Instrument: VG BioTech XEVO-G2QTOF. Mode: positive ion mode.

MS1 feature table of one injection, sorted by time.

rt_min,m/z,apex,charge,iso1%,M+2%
3.68,210.147,9.5e2,1,17,-
3.68,225.153,3.6e2,-,-,-
3.68,407.079,3.4e2,-,-,-
3.69,210.150,1.0e3,-,-,-
3.69,935.233,4.5e2,-,-,-
3.69,935.251,9.3e2,-,-,-
3.69,219.151,6.1e2,-,-,-
3.70,625.159,5.1e2,-,-,-
3.70,391.084,3.8e2,-,-,-
3.70,225.149,3.5e2,-,-,-
3.70,110.020,4.9e2,-,-,-
3.70,434.204,3.8e2,-,-,-
3.71,178.061,4.7e2,-,-,-
3.72,465.111,6.7e2,-,-,-
3.72,549.175,3.5e2,-,-,-
3.72,919.233,6.5e2,-,-,-
3.72,373.070,5.8e2,-,-,-
3.72,242.177,5.5e2,-,-,-
3.72,935.270,4.5e2,-,-,-
3.73,611.181,7.5e2,-,-,-
3.74,705.224,4.8e2,-,-,-
3.74,175.061,4.4e2,-,-,-
3.74,391.085,1.0e3,-,-,-
3.74,465.099,7.3e2,-,-,-
3.74,355.104,4.9e2,-,-,-
3.74,919.255,8.4e2,-,-,-
3.74,612.153,4.0e2,1,46,-
3.75,443.219,3.6e2,-,-,-
3.75,391.080,8.8e2,1,31,-
3.75,517.133,7.8e2,-,-,-
3.75,128.953,3.9e2,-,-,-
3.75,612.164,9.0e2,-,-,-
3.75,365.135,4.9e2,-,-,-
3.76,137.092,5.7e2,-,-,-
3.77,611.180,9.4e2,-,-,-
3.77,412.215,9.3e2,-,-,-
3.77,189.127,5.2e2,-,-,-
3.77,448.103,3.7e2,-,-,-
3.77,425.154,3.6e2,-,-,-
3.77,918.231,9.9e2,-,-,-
3.77,918.295,4.7e2,-,-,-
3.78,137.097,7.2e2,1,16,-
3.78,355.099,3.9e2,-,-,-
3.78,207.138,7.5e2,1,14,-
3.78,612.185,4.5e2,-,-,-
3.78,433.150,1.1e3,-,-,-
3.78,934.236,3.8e2,-,-,-
3.78,165.055,9.2e2,-,-,-
3.79,517.141,6.3e2,-,-,-
3.79,934.265,4.0e2,1,30,-
3.79,465.103,3.8e2,-,-,-
3.79,433.144,7.6e2,1,31,-
3.79,448.103,3.6e2,-,-,-
3.79,340.108,3.5e2,-,-,-
3.79,933.241,6.1e2,-,-,-
3.79,433.162,5.3e2,-,-,-
3.80,933.281,4.7e2,-,-,-
3.80,483.297,3.7e2,-,-,-
3.80,110.020,4.7e2,-,-,-
3.80,378.065,3.5e2,-,-,-
3.81,177.057,3.6e2,-,-,-
3.81,209.151,4.6e2,-,-,-
3.81,226.169,9.7e2,-,-,-
3.81,932.275,5.9e2,-,-,-
3.82,359.171,7.9e2,-,-,-
3.82,917.230,4.9e2,-,-,-
3.82,933.274,4.2e2,-,-,-
3.82,517.123,3.9e2,-,-,-
3.83,148.049,9.3e2,-,-,-
3.83,226.166,3.7e2,-,-,-
3.83,932.245,8.0e2,-,-,-
3.83,651.230,4.8e2,-,-,-
3.83,209.155,6.7e2,-,-,-
3.83,283.058,4.6e2,-,-,-
3.84,325.069,5.8e2,-,-,-
3.84,209.157,6.4e2,-,-,-
3.84,186.956,5.4e2,-,-,-
3.84,917.241,5.1e2,-,-,-
3.84,933.262,4.5e2,-,-,-
3.85,165.054,3.5e2,-,-,-
3.85,517.134,1.0e3,-,-,-
3.85,932.263,4.7e2,-,-,-
3.85,651.216,3.4e2,-,-,-
3.85,355.107,5.3e2,-,-,-
3.85,226.153,4.6e2,-,-,-
3.86,189.127,4.7e2,-,-,-
3.86,387.204,5.4e2,-,-,-
3.86,226.150,5.0e2,-,-,-
3.87,1034.399,3.8e2,1,74,-
3.87,425.162,3.6e2,-,-,-
3.87,517.133,9.0e2,-,-,-
3.87,630.208,4.1e2,-,-,-
3.88,633.220,3.4e2,-,-,-
3.88,130.967,5.3e2,-,-,-
3.88,355.096,4.6e2,-,-,-
3.88,535.150,3.9e2,-,-,-
3.88,169.977,3.8e2,-,-,-
3.88,387.208,4.3e2,-,-,-
3.89,632.212,1.0e3,-,-,-
3.89,535.143,8.4e2,-,-,-
3.89,369.123,3.6e2,-,-,-
3.89,304.053,6.6e2,-,-,-
3.89,189.128,3.8e2,-,-,-
3.90,916.246,5.8e2,-,-,-
3.90,651.212,6.2e2,-,-,-
3.90,130.963,4.0e2,-,-,-
3.90,304.055,8.0e2,-,-,-
3.91,466.112,7.4e2,-,-,-
3.91,369.193,3.4e2,-,-,-
3.91,563.166,3.5e2,1,43,-
3.91,651.201,3.5e2,-,-,-
3.91,650.206,1.0e3,-,-,-
3.91,916.229,4.0e2,-,-,-
3.91,449.104,3.8e2,1,28,-
3.91,186.954,3.8e2,-,-,-
3.91,613.171,6.7e2,-,-,-
3.91,650.233,6.2e2,-,-,-
3.92,632.209,6.4e2,-,-,-
3.92,613.158,6.4e2,-,-,-
3.92,628.176,5.1e2,-,-,-
3.92,449.120,4.3e2,-,-,-
3.92,535.145,1.0e3,-,-,-
3.92,627.160,8.2e2,-,-,-
3.92,613.181,4.5e2,-,-,-
3.93,581.169,5.5e2,-,-,-
3.93,225.148,4.4e2,-,-,-
3.93,449.113,3.9e2,-,-,-
3.93,363.140,7.5e2,-,-,-
3.94,649.196,3.9e2,-,-,-
3.94,650.196,3.4e2,-,-,-
3.94,533.256,5.2e2,-,-,-
3.94,613.159,4.7e2,-,-,-
3.94,466.117,3.7e2,-,-,-
3.94,158.955,6.6e2,-,-,-
3.94,371.206,6.5e2,-,-,-
3.96,107.069,4.3e2,-,-,-
3.96,130.966,5.3e2,-,-,-
3.96,235.133,3.5e2,-,-,-
3.96,465.107,6.4e2,-,-,-
3.96,137.096,4.5e2,-,-,-
3.96,648.221,6.5e2,-,-,-
3.96,533.262,4.8e2,-,-,-
3.97,186.956,4.5e2,-,-,-
3.97,433.123,5.5e2,-,-,-
3.97,253.144,7.8e2,-,-,-
3.97,489.167,3.6e2,-,-,-
3.97,355.110,3.4e2,-,-,-
3.98,163.135,6.2e2,-,-,-
3.98,303.053,6.1e2,-,-,-
3.98,433.113,8.9e2,1,39,-
3.98,289.167,4.0e2,-,-,-
3.98,370.251,3.5e2,-,-,-
3.98,489.175,3.5e2,-,-,-
3.98,503.188,3.4e2,-,-,-
3.99,433.114,7.8e2,1,33,-
3.99,207.138,6.8e2,-,-,-
3.99,343.093,5.1e2,-,-,-
3.99,133.100,3.8e2,-,-,-
3.99,206.079,3.4e2,-,-,-
4.00,651.235,4.7e2,-,-,-
4.00,253.142,4.7e2,-,-,-
4.00,433.124,5.9e2,-,-,-
4.00,652.236,5.1e2,-,-,-
4.00,227.165,3.4e2,-,-,-
4.00,343.080,7.8e2,-,-,-
4.01,287.058,4.0e2,-,-,-
4.01,650.214,6.1e2,-,-,-
4.01,130.968,4.7e2,-,-,-
4.01,652.253,6.4e2,-,-,-
4.02,465.105,3.6e2,-,-,-
4.02,355.101,4.5e2,-,-,-
4.02,191.148,4.1e2,-,-,-
4.02,225.152,4.1e2,-,-,-
4.02,652.236,4.9e2,-,-,-
4.02,653.249,3.4e2,-,-,-
4.03,224.166,4.4e2,-,-,-
4.03,777.264,4.9e2,-,-,-
4.03,182.196,3.8e2,-,-,-
4.03,733.728,4.5e2,-,-,-
4.04,582.157,5.5e2,1,41,-
4.04,465.096,7.9e2,-,-,-
4.04,130.966,5.3e2,-,-,-
4.04,777.250,4.7e2,-,-,-
4.04,733.921,4.2e2,-,-,-
4.05,111.020,5.2e2,-,-,-
4.05,733.718,3.5e2,-,-,-
4.05,581.164,7.2e2,-,-,-
4.05,572.277,3.7e2,-,-,-
4.06,182.190,8.6e2,-,-,-
4.06,272.547,4.0e2,-,-,-
4.06,227.162,4.3e2,-,-,-
4.06,503.049,4.1e2,-,-,-
4.06,227.191,3.4e2,-,-,-
4.06,450.124,5.2e2,-,-,-
4.07,504.063,3.8e2,-,-,-
4.07,518.009,4.1e2,-,-,-
4.07,518.019,4.2e2,-,-,-
4.07,130.969,3.7e2,-,-,-
4.07,503.059,6.5e2,-,-,-
4.08,272.541,4.3e2,-,-,-
4.08,301.038,7.6e2,-,-,-
4.09,289.068,6.0e2,1,27,-
4.09,607.286,5.6e2,-,-,-
4.09,207.139,4.3e2,-,-,-
4.09,434.270,4.2e2,-,-,-
4.09,209.152,6.5e2,1,9,-
4.10,191.142,7.5e2,-,-,-
4.10,209.154,7.0e2,-,-,-
4.10,289.060,4.9e2,-,-,-
4.10,434.274,3.7e2,-,-,-
4.10,285.035,3.7e2,-,-,-
4.11,110.020,6.0e2,-,-,-
4.12,1345.321,4.3e2,-,-,-
4.12,899.231,7.2e2,-,-,-
4.12,607.280,4.3e2,-,-,-
4.12,110.017,4.2e2,-,-,-
4.12,285.044,4.2e2,-,-,-
4.12,452.138,4.0e2,-,-,-
4.13,898.245,7.2e2,-,-,-
4.13,466.108,5.8e2,-,-,-
4.13,182.986,4.2e2,-,-,-
4.13,110.023,3.8e2,-,-,-
4.13,285.039,6.6e2,-,-,-
4.14,175.148,6.3e2,1,15,-
4.15,666.226,5.8e2,-,-,-
4.15,899.208,3.5e2,-,-,-
4.15,643.166,6.3e2,1,47,-
4.15,191.145,4.7e2,-,-,-
4.16,448.101,6.7e2,-,-,-
4.16,625.163,5.6e2,-,-,-
4.16,643.179,5.4e2,-,-,-
4.16,449.063,3.9e2,-,-,-
4.16,625.173,5.2e2,-,-,-
4.16,821.292,3.5e2,-,-,-
4.16,304.056,3.7e2,-,-,-
4.16,130.969,3.4e2,-,-,-
4.19,448.094,3.6e2,-,-,-
4.19,653.155,4.3e2,-,-,-
4.19,671.167,5.4e2,1,24,-
4.19,315.133,6.0e2,-,-,-
4.20,671.159,4.5e2,1,28,-
4.20,836.267,3.5e2,-,-,-
4.21,835.277,1.0e3,1,41,-
4.21,233.115,5.6e2,-,-,-
4.21,666.221,4.8e2,1,30,-
4.21,581.205,4.6e2,-,-,-
4.21,595.175,6.3e2,-,-,-
4.22,130.966,4.2e2,-,-,-
4.23,625.184,3.9e2,-,-,-
4.23,111.020,5.9e2,-,-,-
4.23,163.113,3.7e2,-,-,-
4.23,175.147,6.3e2,1,18,-
4.23,636.244,6.2e2,-,-,-
4.23,163.042,4.5e2,-,-,-
4.23,666.234,3.9e2,-,-,-
4.23,301.035,5.5e2,-,-,-
4.23,581.213,4.6e2,-,-,-
4.24,636.260,4.8e2,-,-,-
4.24,706.234,4.7e2,-,-,-
4.25,186.958,3.6e2,-,-,-
4.25,652.253,4.6e2,-,-,-
4.26,163.038,7.4e2,-,-,-
4.26,191.143,3.6e2,-,-,-
4.26,287.052,4.2e2,1,20,-
4.27,610.171,7.6e2,-,-,-
4.27,128.952,3.6e2,-,-,-
4.27,371.201,1.0e3,-,-,-
4.28,303.044,6.9e2,-,-,-
4.28,151.111,8.5e2,-,-,-
4.28,197.117,4.7e2,-,-,-
4.28,493.184,5.2e2,-,-,-
4.28,302.633,4.2e2,2,48,-
4.28,552.111,6.0e2,-,-,-
4.28,233.117,4.5e2,-,-,-
4.29,629.180,7.6e2,-,-,-
4.29,251.127,4.5e2,-,-,-
4.29,501.209,3.8e2,-,-,-
4.29,197.121,3.4e2,-,-,-
4.29,611.163,6.9e2,-,-,-
4.29,511.192,6.1e2,-,-,-
4.29,163.043,4.4e2,-,-,-
4.29,254.161,5.9e2,-,-,-
4.29,629.196,4.7e2,-,-,-
4.30,637.170,3.9e2,-,-,-
4.30,387.203,3.5e2,-,-,-
4.30,551.104,6.0e2,-,-,-
4.30,530.215,5.6e2,-,-,-
4.30,303.055,3.6e2,-,-,-
4.30,236.143,1.0e3,-,-,-
4.30,450.105,7.2e2,1,28,-
4.30,551.098,5.2e2,-,-,-
4.31,637.159,7.9e2,-,-,-
4.31,628.168,5.9e2,-,-,-
4.31,650.234,7.4e2,-,-,-
4.32,629.179,5.2e2,-,-,-
4.32,705.230,4.0e2,-,-,-
4.32,158.959,9.2e2,-,-,-
4.32,655.173,5.3e2,-,-,-
4.32,648.213,3.7e2,-,-,-
4.32,628.191,6.6e2,-,-,-
4.32,409.160,5.1e2,-,-,-
4.33,610.158,5.4e2,-,-,-
4.33,401.156,4.0e2,-,-,-
4.33,303.054,4.0e2,-,-,-
4.33,565.164,3.9e2,-,-,-
4.34,416.264,8.4e2,-,-,-
4.34,149.135,3.8e2,-,-,-
4.34,158.964,9.7e2,-,-,-
4.34,565.155,4.2e2,-,-,-
4.34,533.196,3.8e2,-,-,-
4.35,609.166,8.3e2,-,-,-
4.35,303.048,4.4e2,-,-,-
4.35,149.132,4.4e2,-,-,-
4.35,484.201,4.6e2,-,-,-
4.35,705.229,3.7e2,-,-,-
4.36,565.160,4.2e2,-,-,-
4.36,186.955,3.5e2,-,-,-
4.37,416.265,9.6e2,-,-,-
4.37,405.133,9.1e2,-,-,-
4.37,134.103,7.0e2,-,-,-
4.37,141.092,3.6e2,-,-,-
4.37,173.133,5.0e2,-,-,-
4.37,409.162,9.9e2,-,-,-
4.38,149.135,3.5e2,-,-,-
4.38,288.058,9.9e2,-,-,-
4.38,609.169,3.5e2,-,-,-
4.39,450.103,5.3e2,-,-,-
4.39,409.169,5.3e2,-,-,-
4.39,469.140,3.6e2,-,-,-
4.40,186.956,3.6e2,-,-,-
4.40,650.233,4.0e2,-,-,-
4.40,448.212,5.5e2,-,-,-
4.40,130.966,4.3e2,-,-,-
4.40,169.977,3.5e2,-,-,-
4.41,375.238,3.7e2,-,-,-
4.41,595.166,3.9e2,1,42,-
4.41,141.088,3.5e2,-,-,-
4.42,110.019,6.0e2,-,-,-
4.42,469.150,5.3e2,-,-,-
4.42,416.260,7.2e2,-,-,-
4.42,606.252,5.3e2,-,-,-
4.42,128.951,3.4e2,-,-,-
4.43,479.117,1.0e3,-,-,-
4.43,651.214,8.1e2,-,-,-
4.43,450.104,3.8e2,-,-,-
4.43,151.113,3.8e2,-,-,-
4.43,1018.437,3.9e2,-,-,-
4.43,1018.409,7.6e2,-,-,-
4.43,745.139,5.6e2,-,-,-
4.43,744.737,4.9e2,-,-,-
4.43,371.198,4.8e2,-,-,-
4.43,835.267,5.9e2,-,-,-
4.43,744.936,3.8e2,-,-,-
4.44,371.205,8.3e2,1,24,-
4.44,416.264,7.9e2,-,-,-
4.44,930.656,4.1e2,2,70,-
4.44,409.157,8.5e2,-,-,-
4.44,499.192,5.0e2,1,50,-
4.44,133.096,3.6e2,-,-,-
4.44,163.148,4.0e2,-,-,-
4.44,834.263,1.0e3,-,-,-
4.45,745.149,4.0e2,-,-,-
4.45,651.203,4.3e2,-,-,-
4.45,253.146,4.3e2,-,-,-
4.46,610.165,5.2e2,1,43,-
4.46,589.261,4.0e2,-,-,-
4.46,251.129,3.6e2,-,-,-
4.46,294.626,4.0e2,-,-,-
4.46,836.253,3.9e2,-,-,-
4.47,588.252,8.5e2,-,-,-
4.47,678.246,7.8e2,-,-,-
4.47,677.245,3.5e2,-,-,-
4.47,609.164,9.3e2,-,-,-
4.47,169.976,4.2e2,-,-,-
4.47,679.233,3.8e2,-,-,-
4.48,220.127,8.4e2,-,-,-
4.48,609.176,4.4e2,-,-,-
4.48,589.261,4.4e2,-,-,-
4.48,110.019,3.8e2,-,-,-
4.48,822.309,3.5e2,-,-,-
4.48,679.259,3.5e2,-,-,-
4.49,285.628,6.0e2,-,-,-
4.49,211.118,3.5e2,-,-,-
4.49,678.223,5.8e2,-,-,-
4.49,130.966,5.1e2,-,-,-
4.50,273.077,4.0e2,-,-,-
4.50,286.122,4.1e2,-,-,-
4.50,272.066,4.0e2,-,-,-
4.50,835.305,9.7e2,-,-,-
4.50,836.293,8.8e2,-,-,-
4.50,435.126,9.7e2,-,-,-
4.51,594.292,4.6e2,-,-,-
4.51,273.074,4.4e2,-,-,-
4.51,835.245,6.3e2,-,-,-
4.51,424.113,4.6e2,-,-,-
4.52,664.199,3.6e2,-,-,-
4.52,411.170,5.4e2,-,-,-
4.52,294.630,4.4e2,-,-,-
4.52,163.149,3.8e2,-,-,-
4.52,130.964,3.6e2,-,-,-
